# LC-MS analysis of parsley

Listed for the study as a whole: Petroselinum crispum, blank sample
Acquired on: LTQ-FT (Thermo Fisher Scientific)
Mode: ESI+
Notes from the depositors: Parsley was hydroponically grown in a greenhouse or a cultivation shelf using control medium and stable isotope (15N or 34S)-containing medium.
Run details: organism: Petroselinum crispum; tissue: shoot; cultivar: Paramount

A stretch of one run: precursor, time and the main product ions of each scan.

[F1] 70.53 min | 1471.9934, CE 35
1143.4999  0.735 / 1211.9220  0.384 / 1255.8311  0.238 / 1277.6624  0.451 / 1414.6116  0.858 / 1427.5042  0.706 / 1452.5914  1.000

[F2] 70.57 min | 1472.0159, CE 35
1240.0020  0.402 / 1309.3213  0.080 / 1358.1527  0.213 / 1382.6775  0.823 / 1454.1240  1.000

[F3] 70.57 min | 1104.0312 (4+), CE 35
811.4674  0.159 / 923.4786  0.124 / 941.6019  1.000 / 974.9711  0.110 / 1056.0056  0.111 / 1069.9681  0.283 / 1085.6658  0.162 / 1325.4791  0.105 / 1376.9186  0.262 / 1426.4324  0.254

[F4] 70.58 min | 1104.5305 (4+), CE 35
941.4602  0.470 / 942.5704  0.329 / 1033.1366  0.300 / 1070.4780  0.753 / 1084.6464  0.294 / 1156.2559  0.805 / 1234.8387  0.312 / 1328.3656  0.288 / 1371.6034  0.300 / 1426.8602  1.000

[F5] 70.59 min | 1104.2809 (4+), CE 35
866.0104  0.307 / 941.4808  1.000 / 955.5343  0.282 / 1033.4919  0.289 / 1095.5706  0.226 / 1155.8511  0.267 / 1296.9403  0.332 / 1377.1865  0.286 / 1409.4922  0.443 / 1425.9930  0.302

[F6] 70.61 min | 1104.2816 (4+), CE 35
793.4593  0.261 / 941.3805  1.000 / 965.0208  0.262 / 1033.0011  0.183 / 1060.4292  0.251 / 1085.5624  0.177 / 1155.8757  0.306 / 1377.3101  0.241 / 1377.9305  0.205 / 1426.5887  0.226

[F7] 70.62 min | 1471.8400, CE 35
686.1953  0.149 / 871.7781  0.601 / 1047.1765  0.164 / 1229.7299  0.913 / 1235.9441  0.734 / 1289.8733  0.480 / 1295.4136  0.583 / 1346.7012  0.414 / 1377.2279  1.000 / 1393.7003  0.453

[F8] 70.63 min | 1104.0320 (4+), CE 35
811.5253  0.310 / 923.5649  0.385 / 941.6426  1.000 / 1032.7563  0.225 / 1069.8535  0.604 / 1086.5203  0.246 / 1155.4897  0.464 / 1327.5847  0.190 / 1352.2750  0.398 / 1625.1162  0.198

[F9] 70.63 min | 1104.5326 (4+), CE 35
812.7341  0.284 / 941.4836  0.393 / 1033.3889  0.195 / 1070.3448  1.000 / 1084.8998  0.289 / 1118.2488  0.294 / 1273.5872  0.193 / 1377.4510  0.310 / 1409.2113  0.196 / 1426.8685  0.669

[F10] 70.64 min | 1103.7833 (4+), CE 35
811.6134  0.352 / 897.9329  0.374 / 941.4075  1.000 / 973.5912  0.706 / 994.9690  0.565 / 1010.6790  0.388 / 1066.1213  0.420 / 1067.6340  0.420 / 1085.8842  0.404 / 1131.5238  0.318

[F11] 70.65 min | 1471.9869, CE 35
861.7261  1.000 / 957.0559  0.181 / 1210.4294  0.875 / 1388.4197  0.370

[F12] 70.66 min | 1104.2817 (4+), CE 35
449.7315  0.236 / 573.2189  0.280 / 793.3227  0.612 / 811.4785  0.325 / 812.3334  0.283 / 896.4108  0.280 / 905.4146  0.582 / 941.5104  1.000 / 1073.2710  0.379 / 1085.4131  0.265

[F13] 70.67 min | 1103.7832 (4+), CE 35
603.0354  0.319 / 694.9279  0.487 / 731.9557  0.686 / 773.7952  0.470 / 811.7584  1.000 / 822.8300  0.276 / 1072.5488  0.663 / 1326.9916  0.589 / 1339.8822  0.331 / 1353.2373  0.371

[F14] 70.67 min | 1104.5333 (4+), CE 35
941.4661  1.000 / 942.4706  0.485 / 1027.0620  0.262 / 1033.5996  0.260 / 1048.3976  0.300 / 1060.3198  0.516 / 1086.4390  0.302 / 1328.1750  0.556 / 1328.8987  0.286 / 1352.2437  0.263

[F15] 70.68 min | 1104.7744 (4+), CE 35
1033.5544  0.479 / 1070.4513  0.909 / 1118.5071  0.384 / 1156.5020  1.000 / 1205.8226  0.363 / 1235.2795  0.555 / 1328.3297  0.702 / 1377.7526  0.720 / 1410.0209  0.506 / 1427.1429  0.544

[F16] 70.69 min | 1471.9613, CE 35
1144.9595  0.460 / 1286.7809  0.710 / 1347.7527  0.453 / 1400.2202  0.386 / 1417.9678  0.326 / 1443.4609  1.000 / 1450.5448  0.185 / 1453.4967  0.166

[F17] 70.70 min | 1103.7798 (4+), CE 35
775.9673  0.383 / 811.3844  0.446 / 923.4016  0.545 / 941.3116  0.986 / 1079.8430  0.469 / 1085.6365  0.593 / 1149.2384  0.465 / 1339.1699  0.313 / 1341.2325  0.326 / 1388.2456  1.000

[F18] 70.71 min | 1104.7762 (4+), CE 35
812.5768  0.200 / 942.4204  0.363 / 1070.6582  1.000 / 1156.8578  0.256 / 1238.6880  0.263 / 1328.6578  0.177 / 1377.8805  0.502 / 1427.2638  0.189 / 1533.3893  0.186 / 1627.8148  0.198

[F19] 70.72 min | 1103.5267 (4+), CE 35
667.6791  0.326 / 711.5880  0.360 / 865.7725  0.337 / 940.7672  1.000 / 941.5604  0.959 / 973.3755  0.360 / 1065.1757  0.598 / 1073.0295  0.309 / 1085.3059  0.345 / 1086.0187  0.295

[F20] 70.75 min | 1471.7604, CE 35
785.5143  1.000 / 845.3568  0.128 / 863.7386  0.312 / 925.5105  0.140 / 1029.4270  0.153 / 1323.3613  0.462 / 1442.0582  0.240

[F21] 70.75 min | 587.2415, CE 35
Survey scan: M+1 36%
283.1810  0.090 / 305.1115  0.194 / 405.2754  1.000 / 406.3022  0.157 / 514.3694  0.081 / 525.2615  0.072 / 543.3627  0.125 / 559.3066  0.195 / 569.4232  0.256 / 572.3623  0.073

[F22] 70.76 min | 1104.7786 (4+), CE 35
1061.3264  0.144 / 1070.6599  1.000 / 1071.3201  0.122 / 1118.4043  0.178 / 1156.4724  0.165 / 1235.4093  0.165 / 1377.2462  0.189 / 1378.3564  0.292 / 1409.8135  0.274 / 1427.0233  0.231

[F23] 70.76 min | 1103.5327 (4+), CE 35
792.6187  0.346 / 923.1901  0.462 / 940.8696  1.000 / 941.5739  0.945 / 973.4807  0.417 / 1001.2593  0.537 / 1049.3483  0.332 / 1085.3469  0.349 / 1237.7410  0.434 / 1266.5544  0.387

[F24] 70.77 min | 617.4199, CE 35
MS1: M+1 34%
221.1805  0.127 / 225.1288  0.036 / 233.1569  0.035 / 299.2507  0.042 / 364.2198  0.057 / 459.3870  0.056 / 525.4305  1.000 / 563.5352  0.040 / 581.5374  0.070 / 599.4991  0.376

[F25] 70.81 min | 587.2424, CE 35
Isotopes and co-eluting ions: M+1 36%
305.1810  0.155 / 404.4157  0.096 / 405.2807  1.000 / 406.2982  0.206 / 514.2962  0.102 / 525.3702  0.084 / 543.3770  0.112 / 559.3669  0.181 / 569.3326  0.309 / 572.3315  0.088

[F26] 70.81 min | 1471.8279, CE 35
1069.8030  0.419 / 1098.6066  0.459 / 1277.7469  0.478 / 1364.0867  0.134 / 1414.1245  1.000 / 1443.2079  0.247

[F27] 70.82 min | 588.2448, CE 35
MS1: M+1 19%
283.0624  0.096 / 305.1927  0.176 / 405.2538  1.000 / 406.3064  0.356 / 515.3326  0.089 / 543.3101  0.128 / 559.4326  0.176 / 569.3334  0.280 / 570.3917  0.133 / 572.3742  0.096

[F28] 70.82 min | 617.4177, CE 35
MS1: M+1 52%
221.1599  0.089 / 225.2147  0.042 / 233.1686  0.046 / 299.2448  0.036 / 347.3079  0.037 / 364.3328  0.051 / 459.3684  0.041 / 525.4479  1.000 / 581.4606  0.079 / 599.4385  0.403

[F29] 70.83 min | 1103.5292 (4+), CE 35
873.6790  0.431 / 894.2495  0.634 / 922.9872  0.571 / 926.5355  0.518 / 940.6543  0.425 / 941.3379  1.000 / 954.4547  0.487 / 1091.2959  0.563 / 1279.0048  0.522 / 1327.6246  0.694

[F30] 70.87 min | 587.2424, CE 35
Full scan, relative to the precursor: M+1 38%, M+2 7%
283.1750  0.086 / 305.1524  0.173 / 404.3612  0.127 / 405.2903  1.000 / 406.2722  0.196 / 514.3773  0.090 / 543.3658  0.140 / 559.4047  0.156 / 569.3527  0.323 / 572.3441  0.102

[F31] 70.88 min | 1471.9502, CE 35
912.0272  0.500 / 1147.3318  0.433 / 1232.8741  0.489 / 1336.4398  0.656 / 1343.7224  1.000 / 1360.9492  0.698 / 1399.5581  0.472 / 1444.8358  0.486 / 1449.5156  0.660 / 1453.1538  0.399

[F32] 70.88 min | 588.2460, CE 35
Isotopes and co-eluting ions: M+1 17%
305.1465  0.190 / 345.3288  0.099 / 405.2722  1.000 / 406.2870  0.273 / 515.3193  0.090 / 543.3976  0.116 / 559.3631  0.150 / 569.3256  0.265 / 570.3831  0.104 / 572.2853  0.120

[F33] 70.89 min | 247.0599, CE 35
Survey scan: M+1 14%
216.9792  0.029 / 232.0008  1.000

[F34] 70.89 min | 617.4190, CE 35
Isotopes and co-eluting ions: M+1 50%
197.0752  0.035 / 221.0446  0.125 / 225.1832  0.032 / 431.3395  0.036 / 459.4822  0.045 / 507.4413  0.032 / 511.3826  0.034 / 525.4547  1.000 / 581.3976  0.060 / 599.4156  0.457

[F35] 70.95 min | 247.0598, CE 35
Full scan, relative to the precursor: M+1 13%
216.9837  0.029 / 231.9977  1.000

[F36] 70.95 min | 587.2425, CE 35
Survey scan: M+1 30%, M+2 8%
283.1187  0.110 / 305.2166  0.187 / 405.2733  1.000 / 406.2847  0.358 / 514.4188  0.099 / 515.3948  0.104 / 543.4148  0.113 / 559.3860  0.166 / 569.3198  0.308 / 570.4683  0.102

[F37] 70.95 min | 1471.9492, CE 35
732.1930  0.100 / 824.4411  0.966 / 982.2201  0.993 / 1192.5612  0.126 / 1268.1372  0.292 / 1352.1808  0.334 / 1400.2112  1.000 / 1409.7970  0.506 / 1453.6481  0.129

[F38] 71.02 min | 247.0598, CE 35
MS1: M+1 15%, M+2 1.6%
217.0772  0.027 / 232.0250  1.000

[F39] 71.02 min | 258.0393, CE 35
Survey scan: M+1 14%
76.9650  0.237 / 211.9893  0.105 / 217.0882  0.514 / 229.0257  0.424 / 230.0435  0.120 / 239.1727  1.000 / 240.1576  0.799 / 246.1617  0.142 / 249.1920  0.130 / 251.0892  0.896

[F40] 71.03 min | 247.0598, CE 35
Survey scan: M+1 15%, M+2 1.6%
217.0392  0.031 / 232.0029  1.000 / 233.0053  0.378

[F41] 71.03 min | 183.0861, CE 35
68.9900  0.040 / 99.0217  0.027 / 111.0045  0.034 / 128.9369  0.100 / 141.8224  0.099 / 146.9726  0.625 / 164.9553  1.000

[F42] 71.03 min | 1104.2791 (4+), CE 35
793.2144  0.338 / 793.8256  0.276 / 811.4816  0.259 / 905.5940  0.218 / 923.5435  0.210 / 941.5471  1.000 / 942.4767  0.200 / 955.4855  0.290 / 1070.3401  0.517 / 1156.1743  0.258

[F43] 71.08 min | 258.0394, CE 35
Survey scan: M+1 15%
179.0440  0.106 / 197.0421  0.156 / 210.9931  0.137 / 217.0373  0.320 / 229.1917  0.369 / 239.1198  0.745 / 240.1141  0.469 / 242.1157  0.120 / 246.0901  0.225 / 251.1676  1.000

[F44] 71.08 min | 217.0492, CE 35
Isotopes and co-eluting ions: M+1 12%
161.0211  0.154 / 172.9778  0.131 / 189.0603  0.788 / 190.1188  0.020 / 202.0527  1.000

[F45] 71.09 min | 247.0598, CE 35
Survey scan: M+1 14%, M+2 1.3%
217.0271  0.031 / 232.0097  1.000 / 232.9968  0.322

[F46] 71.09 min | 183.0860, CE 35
68.9666  0.053 / 99.0118  0.021 / 111.0275  0.031 / 129.0073  0.119 / 141.8338  0.079 / 147.0441  0.582 / 164.9773  1.000

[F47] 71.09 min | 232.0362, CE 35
217.0275  1.000

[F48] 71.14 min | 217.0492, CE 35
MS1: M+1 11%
161.0654  0.094 / 173.1231  0.154 / 188.9799  0.595 / 202.0029  1.000

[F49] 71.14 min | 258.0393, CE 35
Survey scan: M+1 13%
76.9770  0.096 / 131.0484  0.064 / 201.0534  0.065 / 216.9780  0.128 / 229.2516  0.146 / 230.1969  0.078 / 239.1025  0.744 / 240.1577  0.180 / 246.1499  0.087 / 251.0822  1.000

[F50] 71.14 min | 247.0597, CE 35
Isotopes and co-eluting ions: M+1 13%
217.0473  0.030 / 232.0195  1.000 / 233.0251  0.240

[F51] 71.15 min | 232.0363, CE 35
216.9996  1.000

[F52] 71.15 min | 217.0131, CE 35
117.1180  0.020 / 161.0551  0.061 / 173.0694  0.143 / 188.9747  0.457 / 202.1229  1.000

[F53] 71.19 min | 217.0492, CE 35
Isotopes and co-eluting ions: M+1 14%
161.0076  0.050 / 173.0189  0.107 / 188.9436  0.297 / 202.0939  1.000

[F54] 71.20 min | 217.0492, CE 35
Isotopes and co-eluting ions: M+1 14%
161.0768  0.030 / 173.0156  0.117 / 174.0904  0.079 / 188.9590  0.067 / 190.0788  0.125 / 202.0426  1.000 / 203.0861  0.513

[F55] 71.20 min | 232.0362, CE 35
217.0111  1.000

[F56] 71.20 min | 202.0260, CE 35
146.0939  0.027 / 173.9584  1.000

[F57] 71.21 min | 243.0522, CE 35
187.9391  0.129 / 197.1761  0.041 / 215.1411  0.053 / 216.0791  0.173 / 225.1943  0.102 / 229.2568  0.311 / 230.2136  0.095 / 231.2599  0.156 / 233.8903  0.039 / 236.1002  1.000

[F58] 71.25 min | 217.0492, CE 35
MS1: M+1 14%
162.0261  0.032 / 172.9791  0.101 / 174.0190  0.139 / 188.9944  0.033 / 190.0652  0.169 / 201.9987  0.853 / 203.0161  1.000

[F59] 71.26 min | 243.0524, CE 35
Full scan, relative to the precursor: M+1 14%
183.1158  0.031 / 188.0433  0.121 / 215.1725  0.091 / 215.9644  0.130 / 221.7679  0.066 / 225.1184  0.066 / 228.0046  0.026 / 229.2742  0.151 / 235.9826  1.000 / 238.0113  0.072

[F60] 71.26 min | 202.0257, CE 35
146.0334  0.043 / 174.0011  1.000
